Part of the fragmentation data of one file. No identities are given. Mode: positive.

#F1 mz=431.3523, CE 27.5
strong (>30%): 431.352 167.070 165.092 151.076 149.083 136.087 134.071 122.072 110.071 59.061
medium (5-30%): 160.087 83.061 81.070

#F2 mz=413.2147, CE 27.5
strong (>30%): 413.215
weak (<5%): 251.125 138.092 121.101 119.086 105.070 95.086 86.097 85.029 81.071 70.066 69.071 69.034 55.055

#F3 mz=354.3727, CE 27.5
strong (>30%): 354.373
medium (5-30%): 286.084 109.076 86.970 81.081 72.083 71.001 57.071

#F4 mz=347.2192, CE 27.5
strong (>30%): 347.219
weak (<5%): 299.315 262.043 133.102 121.101 119.086 95.086 95.049 93.070 91.055 88.076 79.055 57.071 55.055

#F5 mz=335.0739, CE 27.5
strong (>30%): 335.074
medium (5-30%): 61.029
weak (<5%): 219.017 213.034 208.971 145.035 128.023 112.896 110.976 98.976 92.888 85.029 56.966

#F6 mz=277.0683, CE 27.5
strong (>30%): 70.051 70.047
medium (5-30%): 252.776 146.833

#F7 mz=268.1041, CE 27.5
strong (>30%): 136.062
medium (5-30%): 268.104

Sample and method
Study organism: Causonis japonica
Instrument: Q Exactive
Dataset: Reference metabolome of Causonis japonica, several tissues, redundant spectra removed
